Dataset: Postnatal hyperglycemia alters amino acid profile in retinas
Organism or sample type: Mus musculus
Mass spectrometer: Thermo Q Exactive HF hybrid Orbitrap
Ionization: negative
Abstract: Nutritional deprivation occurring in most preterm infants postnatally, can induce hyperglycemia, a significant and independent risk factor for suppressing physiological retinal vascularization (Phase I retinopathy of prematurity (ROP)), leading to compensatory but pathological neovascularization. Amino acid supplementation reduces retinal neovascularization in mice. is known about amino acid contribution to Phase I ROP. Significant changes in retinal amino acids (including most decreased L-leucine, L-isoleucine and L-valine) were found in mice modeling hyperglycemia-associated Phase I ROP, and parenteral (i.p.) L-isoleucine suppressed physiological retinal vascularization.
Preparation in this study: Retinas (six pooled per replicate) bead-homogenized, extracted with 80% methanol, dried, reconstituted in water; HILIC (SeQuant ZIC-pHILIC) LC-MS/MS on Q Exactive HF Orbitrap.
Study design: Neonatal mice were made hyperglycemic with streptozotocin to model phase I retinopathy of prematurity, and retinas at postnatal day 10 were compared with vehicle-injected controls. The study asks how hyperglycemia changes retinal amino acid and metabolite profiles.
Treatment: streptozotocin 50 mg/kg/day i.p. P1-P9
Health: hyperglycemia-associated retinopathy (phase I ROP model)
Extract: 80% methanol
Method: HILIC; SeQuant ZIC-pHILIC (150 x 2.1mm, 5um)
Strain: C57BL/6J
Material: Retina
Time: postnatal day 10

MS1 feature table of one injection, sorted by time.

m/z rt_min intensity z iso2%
146.9649 8.07 2.2e4 - -
393.0725 8.07 2.2e4 - -
171.0669 8.07 2.1e4 - -
125.9897 8.07 2.0e4 - -
91.0051 8.07 1.6e4 - -
407.1723 8.10 9.7e4 1 -
298.9563 8.10 8.2e4 - -
451.1363 8.10 3.3e4 1 -
263.0340 8.10 2.0e4 - -
655.2268 8.10 2.0e4 1 -
79.9562 8.10 1.9e4 - -
352.1337 8.10 1.9e4 - -
396.0977 8.10 1.9e4 - -
338.0728 8.12 6.6e4 1 -
414.1703 8.12 3.5e4 1 -
148.0748 8.12 3.4e4 - -
204.0789 8.12 3.0e4 - -
91.0388 8.12 3.0e4 - -
351.0631 8.12 2.9e4 - -
216.0982 8.12 2.8e4 - -
145.0607 8.12 2.7e4 - -
142.0651 8.12 2.5e4 - -
320.0620 8.12 2.4e4 - -
288.0600 8.12 1.8e4 - -
135.0301 8.14 1.1e5 - -
215.0224 8.14 5.7e4 - -
174.0160 8.14 4.9e4 - -
203.1334 8.14 4.6e4 - -
94.9959 8.14 3.6e4 - -
315.0389 8.14 3.0e4 - -
322.0599 8.14 2.6e4 - -
216.0884 8.14 2.2e4 - -
259.1296 8.16 4.5e4 - -
293.1141 8.16 4.2e4 - -
358.9872 8.16 2.9e4 - -
328.0225 8.16 2.8e4 - -
331.1257 8.16 2.6e4 - -
395.1094 8.16 2.2e4 - -
265.0568 8.18 8.4e4 1 -
226.0673 8.18 4.2e4 - -
317.0181 8.20 1.3e5 - -
377.0483 8.20 1.1e5 1 -
340.0705 8.20 8.5e4 1 -
381.0674 8.20 3.6e4 - -
189.0872 8.20 3.5e4 - -
331.0286 8.20 3.3e4 - -
203.0305 8.20 2.8e4 - -
124.9656 8.20 1.8e4 - -
446.1681 8.23 3.3e4 - -
346.0846 8.23 2.3e4 - -
136.0393 8.23 1.8e4 - -
207.0032 8.23 1.7e4 - -
277.0245 8.25 3.5e4 - -
91.0388 8.25 2.8e4 - -
377.0988 8.25 1.9e4 - -
89.0386 8.27 3.7e4 - -
94.9964 8.27 3.7e4 - -
350.1091 8.27 3.5e4 - -
184.9671 8.27 2.6e4 - -
132.8667 8.27 1.7e4 - -
468.1501 8.27 1.7e4 - -
243.1457 8.29 6.0e4 - -
149.0444 8.29 4.0e4 - -
347.0729 8.29 3.1e4 - -
203.8337 8.29 1.9e4 - -
76.9688 8.32 1.2e5 - -
127.0753 8.32 2.8e4 - -
199.0368 8.32 2.0e4 - -
156.9420 8.35 2.5e4 - -
122.9664 8.37 4.6e4 - -
194.9390 8.37 3.0e4 - -
108.9953 8.37 1.7e4 - -
264.0598 8.39 1.1e5 1 -
304.0524 8.39 6.5e4 1 -
162.9590 8.39 5.3e4 - -
188.9384 8.39 5.1e4 - -
214.0210 8.39 2.9e4 - -
228.9312 8.39 2.7e4 - -
370.0243 8.39 2.4e4 - -
243.0748 8.39 2.1e4 - -
507.1458 8.39 1.9e4 - -
485.1636 8.39 1.8e4 - -
194.9903 8.39 1.7e4 - -
75.0075 8.41 1.4e5 - -
326.0603 8.41 6.2e4 1 -
185.0922 8.41 5.3e4 - -
325.0418 8.41 4.4e4 1 -
108.0191 8.41 3.9e4 - -
134.9719 8.41 2.6e4 - -
343.0529 8.41 1.9e4 - -
152.0221 8.43 4.3e4 - -
303.0593 8.43 4.2e4 - -
166.9564 8.43 3.4e4 - -
134.0270 8.43 3.2e4 - -
212.9999 8.43 2.8e4 - -
235.0079 8.43 1.8e4 - -
233.0773 8.43 1.6e4 - -
96.9762 8.46 1.1e5 - -
150.9913 8.46 3.8e4 - -
222.0976 8.46 3.8e4 - -
94.9625 8.46 3.7e4 - -
347.0254 8.48 6.7e4 1 -
91.0388 8.48 2.6e4 - -
187.0966 8.51 6.5e4 1 -
365.0359 8.51 5.3e4 - -
151.0580 8.51 3.4e4 - -
157.0511 8.51 3.0e4 - -
393.1277 8.51 3.0e4 - -
395.0954 8.51 2.8e4 - -
415.1094 8.51 2.6e4 - -
265.0438 8.51 2.4e4 - -
239.9582 8.51 1.7e4 - -
177.0330 8.53 5.9e4 - -
417.0782 8.53 2.1e4 - -
153.0293 8.55 4.6e4 - -
416.0936 8.55 2.2e4 - -
369.0607 8.55 1.9e4 - -
346.0400 8.55 1.6e4 - -
195.0436 8.58 6.7e4 - -
784.1510 8.58 3.3e4 1 -
210.0763 8.58 2.2e4 - -
391.5713 8.58 1.9e4 2 -
324.0578 8.60 3.9e4 - -
94.9959 8.60 3.7e4 - -
89.0382 8.60 3.2e4 - -
361.1305 8.60 1.9e4 - -
173.0558 8.62 1.2e5 1 -
150.0745 8.62 6.2e4 - -
159.0288 8.62 6.1e4 - -
317.0623 8.62 2.5e4 - -
191.0663 8.62 1.8e4 - -
212.0158 8.65 1.6e5 1 -
81.0446 8.65 1.2e5 - -
345.0552 8.65 1.1e5 1 -
151.0380 8.65 1.0e5 1 -
125.0345 8.65 8.3e4 - -
367.0372 8.65 4.8e4 - -
299.0517 8.65 3.7e4 - -
277.9880 8.65 2.8e4 - -
256.0060 8.65 2.0e4 - -
245.9917 8.65 1.7e4 - -
518.0869 8.65 1.6e4 - -
234.0239 8.67 8.2e4 - -
496.1051 8.67 4.1e4 - -
474.1228 8.67 2.1e4 - -
364.0519 8.67 1.7e4 - -
383.0467 8.69 1.0e5 - -
294.9931 8.69 5.2e4 - -
345.0226 8.69 4.0e4 - -
205.9989 8.69 2.7e4 - -
336.8982 8.69 2.6e4 - -
324.0071 8.69 2.1e4 - -
150.0732 8.71 3.0e4 - -
252.0086 8.71 2.2e4 - -
89.0081 8.73 3.2e4 - -
190.9712 8.73 1.8e4 - -
150.0075 8.75 6.2e4 - -
173.9565 8.75 4.7e4 1 -
154.9463 8.77 6.8e4 - -
94.9626 8.77 3.7e4 - -
143.0451 8.77 1.7e4 - -
455.1158 8.80 5.5e4 1 -
477.0977 8.80 3.7e4 - -
128.0705 8.82 7.5e4 - -
179.0341 8.82 5.9e4 1 -
433.1336 8.82 5.5e4 1 -
232.9241 8.82 4.1e4 - -
233.0774 8.82 3.9e4 - -
95.9790 8.85 1.6e5 - -
300.0391 8.85 5.9e4 - -
145.0508 8.85 4.9e4 - -
381.0310 8.85 3.4e4 - -
174.9538 8.85 3.4e4 - -
89.0385 8.85 2.9e4 - -
152.0012 8.85 2.7e4 - -
608.0783 8.85 1.9e4 - -
410.0306 8.85 1.7e4 - -
292.5439 8.88 1.3e5 2 -
344.0586 8.88 7.6e4 - -
240.0542 8.88 4.0e4 - -
93.0177 8.88 3.6e4 - -
260.0885 8.88 2.5e4 - -
116.0927 8.88 1.9e4 - -
308.0984 8.90 3.3e4 - -
116.0478 8.90 3.2e4 - -
163.0616 8.92 5.1e4 - -
89.0081 8.92 2.9e4 - -
145.0509 8.94 9.0e4 - -
131.0352 8.94 5.5e4 - -
171.0666 8.94 3.1e4 - -
159.0666 8.94 2.4e4 - -
493.1724 8.94 1.7e4 - -
189.0773 8.94 1.7e4 - -
609.1404 8.96 4.1e4 - -
91.0389 8.96 2.4e4 - -
338.0419 8.96 2.2e4 - -
121.0810 8.96 1.7e4 - -
200.9766 8.96 1.7e4 - -
198.9795 8.99 5.4e4 - -
94.9630 8.99 3.3e4 - -
892.2334 8.99 1.9e4 1 -
284.0842 8.99 1.6e4 - -
281.9991 9.01 1.1e5 - -
462.1476 9.03 2.9e4 - -
848.2693 9.05 7.2e4 1 14
870.2513 9.05 4.4e4 1 -
119.0338 9.05 4.2e4 - -
345.0797 9.05 4.0e4 - -
93.0177 9.05 3.7e4 - -
587.1585 9.07 1.5e5 1 -
366.0665 9.07 1.2e5 1 -
371.0829 9.07 8.2e4 1 -
305.0694 9.07 3.7e4 - -
456.1007 9.07 3.1e4 - -
474.1114 9.07 1.8e4 - -
414.1377 9.10 2.5e4 - -
173.0558 9.10 1.9e4 - -
105.0181 9.12 7.4e4 - -
281.9961 9.12 6.2e4 1 -
143.0339 9.12 2.9e4 - -
341.0723 9.12 2.9e4 - -
131.0450 9.14 1.6e5 - -
232.0644 9.14 2.9e4 - -
323.0730 9.14 2.7e4 - -
305.0113 9.14 2.2e4 - -
305.0625 9.17 6.0e4 1 -
277.0861 9.17 5.0e4 - -
114.0333 9.17 4.3e4 - -
245.0427 9.17 4.3e4 - -
419.1296 9.17 3.2e4 - -
145.0607 9.17 2.6e4 - -
288.0210 9.17 1.9e4 - -
367.0992 9.17 1.6e4 - -
259.0044 9.19 1.3e5 1 5
212.0227 9.19 5.9e4 - -
114.0770 9.19 5.7e4 - -
472.0957 9.19 2.2e4 - -
154.0863 9.19 1.9e4 - -
236.0043 9.22 7.8e4 - -
306.0827 9.22 5.5e4 1 -
94.9963 9.22 3.7e4 - -
288.0722 9.22 2.1e4 - -
253.0311 9.22 2.0e4 - -
378.1041 9.22 1.9e4 - -
746.2513 9.24 5.0e4 1 -
222.0435 9.24 2.8e4 - -
154.0474 9.24 2.4e4 - -
201.1236 9.24 2.3e4 - -
210.0433 9.24 1.9e4 - -
93.0177 9.26 3.4e4 - -
177.0396 9.26 3.3e4 - -
507.1224 9.26 2.8e4 - -
180.0209 9.26 2.6e4 - -
189.0396 9.28 1.5e5 1 -
122.9746 9.28 3.0e4 - -
485.1403 9.31 8.3e4 1 -
114.0331 9.31 3.6e4 - -
378.1340 9.31 2.1e4 - -
166.0170 9.31 2.1e4 - -
189.0894 9.31 2.0e4 - -
203.0917 9.31 1.9e4 - -
301.1403 9.31 1.7e4 - -
688.1972 9.31 1.7e4 - -
226.0385 9.33 1.6e5 1 6
463.1584 9.33 1.1e5 1 -
242.0405 9.33 9.1e4 - -
225.0545 9.33 6.7e4 - -
666.2150 9.33 1.8e4 - -
187.1080 9.35 8.8e4 1 -
180.1099 9.35 8.2e4 1 -
170.9960 9.35 5.9e4 - -
216.0983 9.35 2.5e4 - -
146.9649 9.35 2.1e4 - -
228.0983 9.35 2.1e4 - -
212.8340 9.35 1.9e4 - -
239.1396 9.35 1.6e4 - -
405.1042 9.37 1.1e5 - -
371.1095 9.37 4.5e4 - -
336.8982 9.37 2.8e4 1 -
196.8659 9.37 2.7e4 - -
89.0081 9.37 2.6e4 - -
276.0542 9.37 2.4e4 - -
278.0813 9.37 2.3e4 - -
124.0062 9.37 2.0e4 - -
392.0599 9.37 2.0e4 - -
154.0611 9.37 1.7e4 - -
189.0032 9.40 1.3e5 1 -
175.0715 9.40 5.4e4 - -
403.5553 9.40 4.2e4 2 -
382.1209 9.40 4.2e4 - -
94.9627 9.40 3.7e4 - -
355.0307 9.40 3.5e4 - -
218.0218 9.40 1.9e4 - -
282.1205 9.40 1.7e4 - -
332.1350 9.40 1.6e4 - -
151.0601 9.42 1.5e5 1 -
586.1788 9.42 1.3e5 1 -
206.0299 9.42 1.2e5 1 -
132.0291 9.42 1.2e5 - -
163.0391 9.42 1.2e5 1 -
391.1545 9.42 1.0e5 1 -
189.0896 9.42 8.0e4 - -
399.0961 9.42 6.7e4 1 -
168.0769 9.42 6.6e4 - -
205.0822 9.42 6.4e4 - -
119.0491 9.42 5.2e4 - -
236.0235 9.42 3.7e4 - -
221.0595 9.42 3.4e4 - -
596.2061 9.42 2.8e4 - -
117.0181 9.45 1.0e5 - -
265.0439 9.45 7.7e4 - -
163.0615 9.45 3.5e4 - -
145.0509 9.45 3.1e4 - -
246.1091 9.45 3.0e4 - -
207.0292 9.45 2.2e4 - -
371.1675 9.47 6.6e4 1 -
305.0446 9.47 5.9e4 1 -
181.0630 9.47 4.8e4 - -
364.0590 9.47 3.9e4 - -
432.0090 9.47 3.4e4 - -
364.1102 9.47 2.7e4 - -
789.2356 9.47 2.5e4 1 -
392.1464 9.47 1.9e4 - -
424.1366 9.47 1.8e4 - -
580.1617 9.47 1.8e4 - -
241.0937 9.50 6.5e4 - -
290.0879 9.50 6.1e4 1 -
203.0511 9.50 5.9e4 - -
334.9913 9.50 5.5e4 - -
196.0735 9.50 2.9e4 - -
406.1076 9.50 2.6e4 - -
243.0618 9.50 2.5e4 - -
180.1974 9.50 1.6e4 - -
239.0031 9.52 6.0e4 - -
138.0218 9.52 4.9e4 - -
116.9273 9.52 4.4e4 - -
316.9805 9.52 4.1e4 - -
295.0839 9.52 3.1e4 - -
173.0808 9.52 2.9e4 - -
194.9049 9.52 1.7e4 - -
308.9948 9.54 7.9e4 - -
220.0068 9.54 7.2e4 - -
338.0856 9.54 6.0e4 1 -
171.0766 9.54 5.1e4 - -
212.0751 9.54 4.7e4 - -
269.0625 9.54 4.4e4 - -
245.1138 9.54 3.6e4 - -
91.0389 9.54 2.4e4 - -
271.0668 9.54 2.0e4 - -
148.0393 9.54 1.8e4 - -
91.0052 9.54 1.7e4 - -
342.1039 9.56 1.1e5 - -
96.9762 9.56 9.5e4 - -
257.0428 9.56 6.2e4 - -
522.2459 9.56 5.2e4 1 -
194.8678 9.56 2.5e4 - -
279.0526 9.56 2.4e4 - -
397.1677 9.56 1.7e4 - -
544.2278 9.59 5.7e4 1 -
180.0230 9.59 4.8e4 - -
293.0488 9.59 4.8e4 - -
89.0384 9.59 2.4e4 - -
308.0126 9.59 2.1e4 - -
351.1988 9.59 2.0e4 - -
345.0673 9.59 1.9e4 - -
309.0461 9.61 1.4e5 1 -
326.0726 9.61 3.6e4 - -
242.1141 9.61 3.4e4 - -
203.8336 9.61 2.6e4 - -
89.0083 9.61 2.5e4 - -
162.0761 9.64 6.3e4 - -
363.1537 9.64 5.3e4 1 -
132.0555 9.64 4.8e4 - -
145.0509 9.64 4.0e4 - -
332.1250 9.64 2.6e4 - -
107.0432 9.64 2.5e4 - -
326.0620 9.64 2.3e4 - -
118.0399 9.64 1.7e4 - -
159.0662 9.64 1.7e4 - -
304.0799 9.64 1.7e4 - -
356.1198 9.64 1.6e4 - -
135.0567 9.66 7.0e4 - -
502.2771 9.66 2.3e4 1 -
144.0655 9.66 2.0e4 - -
132.0655 9.66 1.9e4 - -
524.2593 9.66 1.8e4 - -
96.9763 9.68 9.3e4 - -
107.9330 9.68 7.3e4 - -
345.1035 9.68 3.4e4 - -
325.0410 9.68 2.8e4 - -
205.8319 9.68 2.4e4 - -
130.0498 9.68 2.1e4 - -
160.0968 9.71 9.8e4 - -
148.0618 9.71 4.1e4 - -
146.0812 9.71 2.0e4 - -
73.0283 9.73 1.3e5 - -
185.0059 9.73 5.8e4 - -
152.9947 9.73 2.7e4 - -
220.1184 9.75 9.2e4 1 -
262.1293 9.75 7.7e4 1 -
